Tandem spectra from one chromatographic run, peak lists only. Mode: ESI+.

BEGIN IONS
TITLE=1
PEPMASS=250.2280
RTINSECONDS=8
215.124 6
208.177 100
167.150 7
166.131 85
124.085 52
84.080 4
END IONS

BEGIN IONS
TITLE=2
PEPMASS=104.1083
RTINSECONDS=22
104.106 100
60.083 67
59.074 6
58.067 58
END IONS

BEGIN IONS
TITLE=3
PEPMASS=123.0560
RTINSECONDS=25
123.056 100
106.029 3
96.046 3
80.051 44
78.036 18
53.042 7
END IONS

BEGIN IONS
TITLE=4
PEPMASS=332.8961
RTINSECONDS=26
332.895 27
234.918 60
136.940 100
END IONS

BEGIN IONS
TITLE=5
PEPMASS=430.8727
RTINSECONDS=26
430.872 25
332.895 80
234.918 100
136.941 84
END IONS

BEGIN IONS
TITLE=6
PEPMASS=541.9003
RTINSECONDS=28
425.136 35
156.042 100
END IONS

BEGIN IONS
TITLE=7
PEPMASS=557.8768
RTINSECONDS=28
522.232 7
517.089 9
498.287 13
459.934 33
427.143 100
427.121 10
426.152 24
425.139 14
393.910 53
392.903 17
377.948 9
377.928 17
362.116 11
361.894 13
296.067 18
295.927 10
280.062 8
279.948 11
263.940 17
201.935 10
165.968 31
136.942 12
END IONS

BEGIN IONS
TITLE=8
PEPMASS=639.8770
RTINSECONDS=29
639.880 30
579.817 7
542.194 14
541.918 28
541.882 14
541.806 37
459.899 17
453.179 4
443.950 17
427.159 23
427.127 12
426.145 43
425.138 100
361.926 8
293.945 10
263.938 10
261.932 13
254.020 10
231.992 6
165.965 26
156.041 6
136.938 9
END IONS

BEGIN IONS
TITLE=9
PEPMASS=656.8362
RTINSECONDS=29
656.837 34
597.243 24
597.106 29
596.881 24
596.821 38
594.769 44
559.243 23
558.924 74
558.882 55
556.897 34
476.891 42
460.914 78
425.139 100
425.120 57
416.877 84
394.905 51
392.914 93
378.894 81
332.889 33
296.928 33
234.918 37
136.941 30
END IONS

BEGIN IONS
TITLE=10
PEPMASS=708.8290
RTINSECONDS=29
708.836 29
691.476 12
649.194 7
649.158 21
649.053 7
610.906 9
610.869 20
528.862 7
528.852 11
522.879 10
512.903 8
512.871 23
453.168 57
429.168 8
427.134 19
426.141 11
425.135 100
414.896 7
332.894 21
323.157 6
316.927 16
234.919 13
END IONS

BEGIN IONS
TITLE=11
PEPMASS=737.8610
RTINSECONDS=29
678.114 4
677.696 6
592.215 7
541.847 7
454.201 7
426.140 100
425.135 92
351.152 8
351.122 4
END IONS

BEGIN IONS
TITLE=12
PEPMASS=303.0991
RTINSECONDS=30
286.251 11
285.218 21
268.199 41
267.212 8
258.941 18
250.185 24
245.097 8
243.103 24
242.975 11
235.046 10
220.938 30
220.898 19
218.959 10
218.946 11
204.927 51
148.120 10
145.069 13
138.939 81
136.939 100
122.924 12
94.928 9
59.063 16
END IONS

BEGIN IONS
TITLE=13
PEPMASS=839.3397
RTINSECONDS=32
839.345 15
453.168 100
425.138 47
END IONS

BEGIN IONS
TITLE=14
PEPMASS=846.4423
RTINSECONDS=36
846.443 25
432.238 56
415.211 100
281.139 9
119.086 12
END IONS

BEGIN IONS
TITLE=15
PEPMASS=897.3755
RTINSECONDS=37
897.370 35
483.169 61
453.167 100
END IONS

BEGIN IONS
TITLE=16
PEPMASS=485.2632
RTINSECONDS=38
485.265 100
284.173 1
71.061 33
END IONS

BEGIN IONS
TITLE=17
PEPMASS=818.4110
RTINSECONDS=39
818.415 39
432.236 60
415.211 100
404.207 15
387.183 26
281.140 5
119.084 9
END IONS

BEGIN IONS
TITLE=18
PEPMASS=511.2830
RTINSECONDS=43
511.281 100
494.225 8
453.166 82
437.191 21
415.218 4
143.153 12
97.076 49
96.921 6
END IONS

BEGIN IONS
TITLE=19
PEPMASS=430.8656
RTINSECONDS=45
415.212 20
414.200 62
413.304 38
413.192 7
396.186 18
395.293 66
377.286 10
367.302 13
297.132 68
280.126 24
279.122 36
269.184 6
264.131 22
263.128 15
177.130 8
151.074 9
135.079 6
134.067 17
133.064 100
120.089 9
119.085 16
97.064 5
END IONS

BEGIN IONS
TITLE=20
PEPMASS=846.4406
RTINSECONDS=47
846.443 19
432.238 35
415.211 100
281.138 7
119.085 9
END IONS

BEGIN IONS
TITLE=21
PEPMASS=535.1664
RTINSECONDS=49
535.169 34
475.150 18
453.168 100
437.193 10
END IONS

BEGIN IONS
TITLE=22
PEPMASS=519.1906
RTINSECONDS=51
502.291 11
459.175 26
437.194 100
416.215 12
119.086 4
END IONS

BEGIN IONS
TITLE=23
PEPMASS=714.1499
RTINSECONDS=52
714.156 76
672.146 9
654.134 100
610.140 26
END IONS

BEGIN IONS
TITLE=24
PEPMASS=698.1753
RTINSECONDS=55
698.180 59
656.171 6
638.159 100
594.171 17
521.141 10
END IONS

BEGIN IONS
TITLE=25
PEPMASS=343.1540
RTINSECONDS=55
343.152 15
302.143 17
163.075 100
105.034 25
END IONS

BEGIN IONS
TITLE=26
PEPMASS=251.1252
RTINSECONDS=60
233.190 16
209.184 28
208.182 6
195.133 4
181.083 7
177.054 8
167.136 25
166.132 14
149.024 31
133.064 100
125.091 11
124.086 10
105.071 15
77.040 4
END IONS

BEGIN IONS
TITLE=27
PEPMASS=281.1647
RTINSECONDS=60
281.164 30
263.237 7
245.224 4
207.091 17
206.089 8
151.028 100
150.026 76
149.023 57
133.065 14
121.028 4
END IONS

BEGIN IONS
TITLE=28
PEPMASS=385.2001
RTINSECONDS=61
385.201 31
368.277 7
367.272 4
367.199 8
251.127 45
235.132 8
133.064 100
130.049 5
59.062 5
END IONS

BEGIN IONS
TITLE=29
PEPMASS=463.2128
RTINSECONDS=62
463.212 100
446.226 4
446.124 3
445.379 3
445.275 4
445.250 2
433.179 4
428.278 2
427.327 2
422.178 6
403.245 2
403.219 4
403.198 3
381.113 2
380.281 3
380.199 2
342.988 3
342.017 3
341.006 2
301.138 3
227.029 2
59.064 10
END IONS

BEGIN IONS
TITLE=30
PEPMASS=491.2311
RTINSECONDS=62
491.233 100
489.667 2
474.308 1
473.360 1
473.329 1
473.260 1
456.345 1
456.214 1
433.220 1
432.223 2
431.224 2
431.193 1
431.164 2
371.157 1
325.140 1
298.186 1
293.181 1
184.074 1
104.107 1
59.062 11
END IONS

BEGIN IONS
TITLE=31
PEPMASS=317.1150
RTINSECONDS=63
317.116 100
300.262 17
282.249 29
281.263 3
264.251 2
264.236 2
256.968 5
246.233 2
236.240 2
196.948 2
END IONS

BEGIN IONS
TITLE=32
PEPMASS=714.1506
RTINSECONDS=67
714.148 86
672.135 6
654.130 100
610.143 26
537.108 4
274.274 4
END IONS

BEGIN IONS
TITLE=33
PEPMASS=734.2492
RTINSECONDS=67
734.255 14
674.230 25
616.178 100
END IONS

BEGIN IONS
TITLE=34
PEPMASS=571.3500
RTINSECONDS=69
571.345 100
569.529 1
553.350 3
187.079 3
186.076 10
185.076 9
184.072 18
125.002 1
END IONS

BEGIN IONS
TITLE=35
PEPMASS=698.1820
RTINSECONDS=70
698.179 60
656.167 6
638.157 100
594.167 15
521.135 12
END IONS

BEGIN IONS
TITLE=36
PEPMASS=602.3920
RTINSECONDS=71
602.392 21
544.341 100
184.073 34
END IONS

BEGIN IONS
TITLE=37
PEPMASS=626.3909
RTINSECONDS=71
626.387 20
568.340 100
184.073 30
END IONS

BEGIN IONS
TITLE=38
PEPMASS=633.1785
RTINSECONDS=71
633.180 68
616.174 100
615.164 11
571.181 25
557.156 4
555.151 5
546.348 5
498.149 18
END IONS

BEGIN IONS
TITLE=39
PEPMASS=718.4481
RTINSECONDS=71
718.452 91
616.181 12
544.341 100
526.331 4
184.073 24
END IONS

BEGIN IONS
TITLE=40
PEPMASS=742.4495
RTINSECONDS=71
742.451 100
568.339 99
184.073 20
END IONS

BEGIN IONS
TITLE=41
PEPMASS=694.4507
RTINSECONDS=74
694.450 96
579.534 6
568.339 13
520.339 100
184.073 29
END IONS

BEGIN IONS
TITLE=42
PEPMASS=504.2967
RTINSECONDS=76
504.300 100
363.279 73
362.278 13
361.274 15
END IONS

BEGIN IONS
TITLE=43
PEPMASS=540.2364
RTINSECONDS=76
540.243 100
497.208 7
482.324 10
479.188 34
385.278 3
343.192 3
184.072 1
179.981 3
END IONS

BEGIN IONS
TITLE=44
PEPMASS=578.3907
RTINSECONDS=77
578.391 18
520.340 100
184.073 30
END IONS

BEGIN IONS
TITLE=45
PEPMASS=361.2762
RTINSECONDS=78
361.274 100
344.167 6
326.229 5
301.149 18
301.048 3
278.190 3
240.986 28
231.013 6
203.181 4
185.135 5
164.077 13
163.076 12
147.118 2
133.099 5
129.057 3
119.088 3
105.033 4
98.973 2
95.088 2
91.056 4
79.056 3
59.066 3
END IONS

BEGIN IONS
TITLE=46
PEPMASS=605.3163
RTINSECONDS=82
605.320 100
547.358 31
546.348 5
529.339 1
520.338 2
185.074 2
184.073 10
175.120 3
59.063 5
END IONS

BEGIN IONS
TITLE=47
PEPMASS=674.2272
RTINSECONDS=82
674.231 28
616.177 100
614.180 43
END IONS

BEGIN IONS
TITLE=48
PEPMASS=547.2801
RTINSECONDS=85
547.278 16
530.374 5
529.350 10
185.076 27
184.073 100
END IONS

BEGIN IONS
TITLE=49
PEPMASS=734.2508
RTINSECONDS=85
734.245 10
674.229 18
616.178 100
END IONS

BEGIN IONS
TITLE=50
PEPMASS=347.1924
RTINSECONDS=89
347.195 100
330.263 2
330.222 2
330.206 1
330.015 1
330.006 3
329.242 5
294.930 2
264.136 1
263.185 1
227.203 2
227.008 3
182.081 1
176.986 1
174.986 1
157.023 2
145.122 2
136.060 6
98.984 1
81.069 1
69.046 1
59.063 2
END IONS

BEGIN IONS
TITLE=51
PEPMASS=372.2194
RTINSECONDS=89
372.214 21
355.287 6
355.190 18
355.111 12
354.342 10
221.121 4
205.120 35
159.116 100
144.090 7
END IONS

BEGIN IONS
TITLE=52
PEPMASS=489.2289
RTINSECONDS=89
489.227 100
480.296 2
472.335 2
472.263 4
454.296 2
453.379 2
429.254 3
429.187 5
416.223 5
392.355 5
383.153 3
369.159 7
357.306 1
357.287 3
317.181 1
299.171 2
282.140 1
249.113 7
120.084 1
119.050 2
105.072 8
59.062 13
END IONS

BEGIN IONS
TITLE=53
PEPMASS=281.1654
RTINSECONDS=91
281.167 36
207.094 22
206.088 9
205.086 4
151.029 100
150.027 79
149.024 56
121.031 4
END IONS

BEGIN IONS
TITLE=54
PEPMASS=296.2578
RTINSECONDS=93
279.160 19
205.085 16
149.023 100
END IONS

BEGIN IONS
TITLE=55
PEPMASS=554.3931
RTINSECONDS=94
554.393 15
496.339 100
478.329 9
184.073 13
END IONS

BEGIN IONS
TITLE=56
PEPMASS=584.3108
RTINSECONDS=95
584.316 100
525.244 16
497.342 97
496.340 26
479.335 6
421.228 9
184.074 5
104.107 4
END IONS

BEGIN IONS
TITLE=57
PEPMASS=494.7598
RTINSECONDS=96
478.350 24
477.364 15
473.272 47
464.761 14
464.275 14
464.256 19
459.351 43
449.175 9
435.200 14
434.216 19
432.189 32
431.180 100
375.173 22
192.954 6
185.069 12
184.072 58
104.113 14
END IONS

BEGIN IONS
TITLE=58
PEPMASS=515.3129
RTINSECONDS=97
515.313 100
513.668 2
486.278 2
485.775 6
479.328 1
478.331 13
478.274 1
475.216 1
432.194 1
431.184 4
419.258 2
419.185 1
359.181 1
316.950 1
313.276 3
295.194 1
242.907 1
240.102 1
236.985 1
184.074 1
162.946 2
104.108 10
END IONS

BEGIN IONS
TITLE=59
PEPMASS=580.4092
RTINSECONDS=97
522.352 100
302.142 6
301.141 6
184.072 42
END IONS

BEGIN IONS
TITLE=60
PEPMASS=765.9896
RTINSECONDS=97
765.985 19
519.329 13
518.322 100
459.248 21
END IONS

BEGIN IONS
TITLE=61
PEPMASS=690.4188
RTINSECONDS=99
690.422 100
670.287 4
636.229 5
630.213 3
630.174 4
577.166 7
534.293 5
526.805 15
526.304 80
518.318 17
459.247 5
104.107 8
END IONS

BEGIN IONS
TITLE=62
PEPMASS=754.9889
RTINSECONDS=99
754.990 65
519.325 12
518.320 100
497.343 9
496.339 71
478.329 9
459.245 16
184.073 7
104.107 5
END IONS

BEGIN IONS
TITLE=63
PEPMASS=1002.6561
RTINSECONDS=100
1002.656 100
992.677 5
991.672 20
754.992 1
674.234 1
616.177 5
518.323 4
510.357 1
497.347 1
496.341 7
478.329 1
END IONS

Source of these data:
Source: Mus musculus
Sample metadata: medium: high fat diet for 10 weeks; material: liver; genotype: knockout; method: QTOF positive mode
Data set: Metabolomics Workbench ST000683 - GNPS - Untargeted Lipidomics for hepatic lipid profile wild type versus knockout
